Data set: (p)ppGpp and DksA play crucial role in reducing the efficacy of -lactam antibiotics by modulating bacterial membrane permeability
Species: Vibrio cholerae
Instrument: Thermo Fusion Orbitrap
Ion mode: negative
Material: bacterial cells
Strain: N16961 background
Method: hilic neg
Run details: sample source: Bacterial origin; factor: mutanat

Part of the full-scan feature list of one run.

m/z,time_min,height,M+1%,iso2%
85.0293,8.06,5.1e3,-,-
123.0086,8.06,5.0e3,-,-
632.8170,8.06,4.5e3,-,-
384.7839,8.09,6.9e3,-,-
482.7610,8.09,5.1e3,-,-
129.0191,8.09,5.1e3,-,-
96.9219,8.12,5.3e3,-,-
474.8002,8.12,5.3e3,-,-
180.8399,8.15,1.1e4,-,-
230.8403,8.15,1.0e4,-,-
171.8742,8.15,7.8e3,-,-
123.0562,8.15,7.1e3,-,-
514.8186,8.15,6.2e3,-,-
326.1108,8.15,5.7e3,-,-
606.7757,8.15,5.6e3,-,-
147.0298,8.15,4.9e3,-,-
372.8126,8.15,4.6e3,-,-
232.9755,8.18,1.1e4,-,-
101.0242,8.21,3.8e4,-,-
134.8945,8.21,3.4e4,-,-
354.8593,8.21,1.1e4,-,-
212.8741,8.21,1.1e4,-,-
115.0035,8.21,1.0e4,-,-
318.8644,8.21,7.9e3,-,-
370.8908,8.21,7.9e3,-,-
157.0869,8.23,3.3e4,-,-
131.0348,8.23,6.1e3,-,-
492.7717,8.23,5.0e3,-,-
604.7828,8.23,4.7e3,-,-
474.8834,8.26,1.2e4,-,-
426.7942,8.26,8.1e3,-,-
524.7716,8.26,7.1e3,-,-
134.8659,8.26,5.3e3,-,-
227.9829,8.26,4.4e3,-,-
157.0517,8.26,4.4e3,-,-
158.9117,8.29,1.3e4,-,-
346.8460,8.29,7.6e3,-,-
412.8829,8.29,7.3e3,-,-
378.8856,8.29,7.2e3,-,-
382.8864,8.29,4.3e3,-,-
108.0215,8.29,4.3e3,-,-
624.7460,8.32,5.2e3,-,-
596.8219,8.32,5.2e3,-,-
215.0328,8.32,5.1e3,-,-
115.0399,8.35,3.6e4,-,-
205.1598,8.35,7.9e3,-,-
388.8384,8.35,5.5e3,-,-
408.8284,8.38,9.9e3,-,-
257.2399,8.38,4.9e3,-,-
111.0086,8.38,4.6e3,-,-
564.7066,8.38,4.3e3,-,-
248.8688,8.41,5.9e3,-,-
232.9789,8.41,4.4e3,-,-
320.7469,8.41,4.3e3,-,-
101.0242,8.44,3.6e4,-,-
232.8375,8.44,7.9e3,-,-
410.8263,8.44,5.8e3,-,-
306.7702,8.44,5.2e3,-,-
444.8233,8.47,6.2e3,-,-
180.8399,8.50,9.2e3,-,-
572.7770,8.50,5.3e3,-,-
243.0754,8.53,1.9e4,-,-
178.8429,8.53,1.5e4,-,-
227.1014,8.53,1.3e4,-,-
417.3224,8.53,1.2e4,-,-
178.8404,8.53,1.2e4,-,-
219.0309,8.53,1.0e4,-,-
203.0569,8.53,6.2e3,-,-
246.0499,8.53,5.5e3,-,-
163.0399,8.53,4.9e3,-,-
225.1861,8.56,6.2e3,-,-
236.9714,8.56,5.8e3,-,-
452.8183,8.56,5.6e3,-,-
165.0192,8.59,2.6e4,-,-
224.7904,8.59,5.1e3,-,-
177.0920,8.59,5.0e3,-,-
368.8932,8.62,1.4e4,-,-
131.0824,8.62,6.4e3,-,-
173.1043,8.65,3.5e4,-,-
183.1026,8.65,4.9e3,-,-
122.0358,8.65,4.5e3,-,-
378.8647,8.68,4.8e3,-,-
304.7730,8.71,4.5e3,-,-
320.8043,8.71,4.3e3,-,-
114.0559,8.74,5.6e3,-,-
506.7480,8.77,5.4e3,-,-
172.1059,8.77,4.9e3,-,-
173.1182,8.77,4.8e3,-,-
158.9700,8.80,3.6e4,-,-
242.9854,8.80,7.9e3,-,-
352.9971,8.83,4.3e3,-,-
115.0399,8.86,3.5e4,-,-
378.9045,8.86,5.8e3,-,-
372.8311,8.86,5.0e3,-,-
302.7809,8.86,4.3e3,-,-
548.8159,8.88,1.2e4,-,-
236.9714,8.88,5.8e3,-,-
346.9284,8.88,5.3e3,-,-
107.0249,8.88,5.0e3,-,-
328.8748,8.88,4.9e3,-,-
622.7491,8.88,4.7e3,-,-
240.7982,8.88,4.3e3,-,-
236.8612,8.94,1.1e4,-,-
279.2332,8.94,6.6e3,-,-
338.7754,8.94,4.7e3,-,-
227.9829,8.94,4.5e3,-,-
328.8174,8.97,1.2e4,-,-
466.8702,8.97,9.2e3,-,-
128.9594,8.97,7.8e3,-,-
141.0555,8.97,4.4e3,-,-
404.7472,8.97,4.3e3,-,-
241.2174,9.00,1.1e4,-,-
534.8389,9.00,4.9e3,-,-
180.8399,9.03,9.0e3,-,-
344.8487,9.03,8.4e3,-,-
416.8414,9.03,7.2e3,-,-
132.0202,9.03,4.4e3,-,-
143.0712,9.06,3.4e4,-,-
143.9784,9.06,5.3e3,-,-
173.1182,9.06,5.1e3,-,-
157.0514,9.09,4.5e3,-,-
326.8252,9.12,1.2e4,-,-
228.8481,9.15,1.1e4,-,-
96.9599,9.15,4.8e3,-,-
482.7610,9.15,4.5e3,-,-
312.9327,9.18,5.3e3,-,-
111.0086,9.18,4.6e3,-,-
154.9472,9.18,4.5e3,-,-
167.0713,9.18,4.5e3,-,-
416.8989,9.18,4.4e3,-,-
572.8605,9.21,9.5e3,-,-
406.9495,9.21,4.8e3,-,-
348.7863,9.21,4.6e3,-,-
646.7933,9.24,7.4e3,-,-
254.8907,9.24,6.7e3,-,-
133.9496,9.24,4.3e3,-,-
90.9356,9.27,6.3e3,-,-
622.7496,9.30,5.7e3,-,-
108.0210,9.30,5.3e3,-,-
410.7688,9.30,4.6e3,-,-
127.0011,9.33,4.0e4,-,-
87.0198,9.33,5.6e3,-,-
322.8015,9.33,5.1e3,-,-
134.0358,9.33,4.6e3,-,-
604.7829,9.33,4.3e3,-,-
326.1879,9.36,6.3e3,-,-
213.1497,9.36,6.2e3,-,-
426.8008,9.36,4.3e3,-,-
311.1689,9.42,3.2e4,-,-
526.7691,9.42,6.9e3,-,-
304.7729,9.42,4.3e3,-,-
180.8399,9.45,6.9e3,-,-
134.9255,9.48,1.6e4,-,-
244.9612,9.48,6.2e3,-,-
388.9128,9.48,4.3e3,-,-
127.0011,9.50,4.3e4,-,-
330.8147,9.50,8.6e3,-,-
173.0818,9.50,5.0e3,-,-
336.9711,9.50,4.5e3,-,-
506.8054,9.53,7.4e3,-,-
530.7925,9.53,5.3e3,-,-
310.7940,9.53,4.4e3,-,-
550.7955,9.53,4.3e3,-,-
115.0399,9.56,3.6e4,-,-
129.0556,9.56,3.5e4,-,-
402.7557,9.56,4.7e3,-,-
135.0310,9.56,4.5e3,-,-
110.8989,9.59,4.2e4,-,-
153.0304,9.59,5.4e3,-,-
157.0515,9.59,5.0e3,-,-
278.9866,9.62,4.9e3,-,-
144.0664,9.65,6.0e3,-,-
157.0518,9.65,4.9e3,-,-
180.8399,9.68,7.1e3,-,-
110.8999,9.68,5.4e3,-,-
338.7754,9.68,4.9e3,-,-
125.8998,9.68,4.8e3,-,-
492.7717,9.68,4.6e3,-,-
130.0872,9.71,1.9e4,-,-
408.7710,9.71,6.6e3,-,-
267.1968,9.71,4.6e3,-,-
418.7240,9.71,4.6e3,-,-
100.0038,9.74,6.0e3,-,-
662.7673,9.74,4.8e3,-,-
155.0461,9.74,4.4e3,-,-
306.8353,9.77,6.2e3,-,-
161.9445,9.77,5.5e3,-,-
606.7780,9.77,5.0e3,-,-
490.7741,9.80,5.7e3,-,-
96.9599,9.80,5.6e3,-,-
238.8011,9.80,5.5e3,-,-
446.7634,9.80,4.7e3,-,-
240.7983,9.80,4.6e3,-,-
354.8412,9.80,4.3e3,-,-
127.0011,9.86,4.3e4,-,-
330.8798,9.86,6.2e3,-,-
588.7514,9.86,5.7e3,-,-
122.0358,9.86,5.7e3,-,-
172.1059,9.86,5.1e3,-,-
295.2029,9.86,4.9e3,-,-
